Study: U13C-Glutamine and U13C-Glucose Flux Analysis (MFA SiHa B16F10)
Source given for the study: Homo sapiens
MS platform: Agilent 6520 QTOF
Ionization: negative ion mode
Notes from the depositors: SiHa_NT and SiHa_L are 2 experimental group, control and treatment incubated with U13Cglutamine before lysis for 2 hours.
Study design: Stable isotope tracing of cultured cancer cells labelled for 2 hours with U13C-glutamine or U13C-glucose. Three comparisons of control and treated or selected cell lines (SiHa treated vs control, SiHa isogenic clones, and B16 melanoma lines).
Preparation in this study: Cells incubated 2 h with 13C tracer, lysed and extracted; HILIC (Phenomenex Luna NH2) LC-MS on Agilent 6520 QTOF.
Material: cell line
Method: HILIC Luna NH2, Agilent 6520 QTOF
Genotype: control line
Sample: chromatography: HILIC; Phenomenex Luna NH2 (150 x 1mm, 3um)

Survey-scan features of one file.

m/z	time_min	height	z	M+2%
198.954	18.38	9.7e2	-	-
347.210	18.38	9.5e2	-	-
177.030	18.40	1.5e3	-	-
235.112	18.40	1.2e3	-	-
211.914	18.40	1.1e3	-	-
311.898	18.40	1.0e3	-	-
414.869	18.42	1.0e3	-	-
249.017	18.43	1.4e3	-	-
150.942	18.47	1.9e3	-	-
361.190	18.47	1.0e3	-	-
275.106	18.48	1.3e3	-	-
473.290	18.48	1.1e3	-	-
489.284	18.48	9.7e2	-	-
310.986	18.50	1.2e3	-	-
448.272	18.50	1.1e3	-	-
265.148	18.52	1.5e3	-	-
285.047	18.52	1.1e3	-	-
288.907	18.52	9.6e2	-	-
271.098	18.53	1.4e3	-	-
253.020	18.53	1.3e3	-	-
461.293	18.55	1.1e3	-	-
412.826	18.57	1.2e3	-	-
432.260	18.57	1.1e3	-	-
133.031	18.58	1.1e3	-	-
235.180	18.58	1.0e3	-	-
374.855	18.58	1.0e3	-	-
459.308	18.60	1.4e3	-	-
236.863	18.60	1.4e3	-	-
398.859	18.60	1.2e3	-	-
310.087	18.63	1.2e3	-	-
197.905	18.63	9.7e2	-	-
308.837	18.65	1.4e3	-	-
94.981	18.67	2.2e3	-	-
211.076	18.67	1.0e3	-	-
260.918	18.67	9.8e2	-	-
330.899	18.70	1.7e3	-	-
414.870	18.70	1.6e3	-	-
230.858	18.70	1.2e3	-	-
473.285	18.70	1.1e3	-	-
196.988	18.70	1.1e3	-	-
233.046	18.72	1.6e3	-	-
249.015	18.73	1.7e3	-	-
285.095	18.73	1.3e3	-	-
214.913	18.75	2.8e3	-	-
285.100	18.75	1.6e3	-	-
309.084	18.75	1.4e3	-	-
348.855	18.75	9.7e2	-	-
117.930	18.77	1.3e3	-	-
285.048	18.78	1.6e3	-	-
310.092	18.78	1.4e3	-	-
134.934	18.78	1.3e3	-	-
364.888	18.80	1.3e3	3	-
235.179	18.80	1.2e3	-	-
193.903	18.80	9.7e2	-	-
176.980	18.82	2.0e3	-	-
204.913	18.82	1.4e3	-	-
219.563	18.82	1.3e3	-	-
313.995	18.82	1.2e3	-	-
255.234	18.82	1.1e3	-	-
489.280	18.82	9.7e2	-	-
150.942	18.83	1.9e3	-	-
473.289	18.83	1.3e3	-	-
249.017	18.85	1.7e3	-	-
351.859	18.85	1.6e3	-	-
248.869	18.87	2.4e3	-	-
310.087	18.87	1.5e3	-	-
442.138	18.90	1.3e3	-	-
330.896	18.93	1.6e3	-	-
233.043	18.93	1.4e3	-	-
275.882	18.97	1.2e3	-	-
318.149	18.97	1.1e3	-	-
235.111	18.97	1.0e3	-	-
380.906	18.97	9.4e2	-	-
152.932	18.98	1.0e3	-	-
310.985	19.00	1.0e3	-	-
220.887	19.02	1.9e3	-	-
249.020	19.02	1.5e3	-	-
230.860	19.02	1.3e3	-	-
312.987	19.02	1.2e3	-	-
408.011	19.03	2.3e3	1	-
402.995	19.03	1.4e3	1	-
310.978	19.03	1.0e3	-	-
270.931	19.05	2.6e3	-	-
447.274	19.05	1.8e3	-	-
194.033	19.05	1.1e3	-	-
196.994	19.07	1.2e3	-	-
334.145	19.07	9.8e2	-	-
310.090	19.10	1.4e3	-	-
473.845	19.10	1.2e3	-	-
271.097	19.12	1.4e3	-	-
311.091	19.12	1.2e3	-	-
146.030	19.12	1.0e3	-	-
354.852	19.12	1.0e3	-	-
271.880	19.13	1.4e3	-	-
461.290	19.13	1.3e3	-	-
429.032	19.13	1.2e3	-	-
463.978	19.15	1.6e3	-	-
312.893	19.17	1.3e3	-	-
254.957	19.18	1.4e3	-	-
208.071	19.18	1.2e3	-	-
430.032	19.20	1.2e3	-	-
448.004	19.20	1.2e3	-	-
193.037	19.22	1.7e3	-	-
447.998	19.22	1.1e3	-	-
433.294	19.23	2.8e3	-	-
427.026	19.23	1.8e3	-	-
364.888	19.23	1.7e3	-	-
428.031	19.25	1.4e3	-	-
468.993	19.25	1.3e3	-	-
150.944	19.27	1.8e3	-	-
275.106	19.27	1.5e3	-	-
308.837	19.27	1.5e3	-	-
432.041	19.27	1.2e3	-	-
192.071	19.27	1.2e3	-	-
248.972	19.30	3.1e3	-	-
285.096	19.30	1.2e3	-	-
463.274	19.30	1.0e3	-	-
430.832	19.32	2.2e3	-	-
416.268	19.32	1.8e3	-	-
490.798	19.33	1.3e3	-	-
449.289	19.35	2.3e3	-	-
435.277	19.35	9.8e2	-	-
354.855	19.37	1.3e3	-	-
150.941	19.38	2.1e3	-	-
348.858	19.40	1.2e3	-	-
211.917	19.40	1.1e3	-	-
230.862	19.40	9.7e2	-	-
188.904	19.42	2.2e3	-	-
233.044	19.42	1.4e3	-	-
434.291	19.42	1.2e3	-	-
152.933	19.42	1.0e3	-	-
120.038	19.43	1.4e3	-	-
311.085	19.43	1.3e3	-	-
318.888	19.43	1.3e3	-	-
296.878	19.43	1.1e3	-	-
309.085	19.45	2.6e3	-	-
198.953	19.45	9.9e2	-	-
241.055	19.47	2.4e3	-	-
236.865	19.47	1.2e3	-	-
328.080	19.48	2.2e3	-	-
196.060	19.50	2.4e3	-	-
249.018	19.50	1.5e3	-	-
395.972	19.50	1.1e3	-	-
360.022	19.52	1.7e3	-	-
284.040	19.52	1.7e3	-	-
128.035	19.52	1.7e3	-	-
423.037	19.52	1.1e3	-	-
330.994	19.52	1.0e3	-	-
257.925	19.53	2.0e3	-	-
362.027	19.53	1.5e3	-	-
245.071	19.53	1.3e3	-	-
329.086	19.53	1.1e3	-	-
211.074	19.53	1.1e3	-	-
424.036	19.55	3.1e3	1	-
172.061	19.55	2.7e3	-	-
242.060	19.55	2.3e3	-	-
243.061	19.55	1.7e3	-	-
177.039	19.55	1.5e3	-	-
157.123	19.55	1.4e3	-	-
285.095	19.55	1.3e3	-	-
380.001	19.55	1.2e3	-	-
146.041	19.55	1.2e3	-	-
309.078	19.57	3.2e3	-	-
328.084	19.57	2.6e3	-	-
304.166	19.57	1.3e3	-	-
473.286	19.57	1.1e3	-	-
406.246	19.57	1.0e3	-	-
230.858	19.58	1.2e3	-	-
329.092	19.58	1.2e3	-	-
308.835	19.58	1.1e3	-	-
463.275	19.58	9.9e2	-	-
502.014	19.60	1.8e3	-	-
176.978	19.60	1.7e3	-	-
244.064	19.60	1.6e3	-	-
177.034	19.60	1.2e3	-	-
344.046	19.60	1.1e3	-	-
212.912	19.62	2.6e3	-	-
310.085	19.62	1.7e3	-	-
134.936	19.65	1.2e3	-	-
243.064	19.67	1.2e3	-	-
304.171	19.68	9.8e2	-	-
345.020	19.70	1.3e3	-	-
157.125	19.70	1.0e3	-	-
390.253	19.72	1.2e3	-	-
428.837	19.73	1.5e3	-	-
1041.040	19.75	2.6e3	-	-
345.014	19.75	2.0e3	-	-
275.105	19.75	1.5e3	-	-
196.992	19.75	1.5e3	-	-
253.019	19.75	1.5e3	-	-
120.039	19.75	1.1e3	-	-
304.166	19.75	1.1e3	-	-
138.937	19.77	3.4e3	-	-
195.033	19.77	2.8e3	-	-
211.078	19.77	1.1e3	-	-
354.854	19.80	1.8e3	-	-
361.190	19.80	9.6e2	-	-
176.982	19.82	1.7e3	-	-
150.943	19.82	1.7e3	-	-
117.930	19.82	9.9e2	-	-
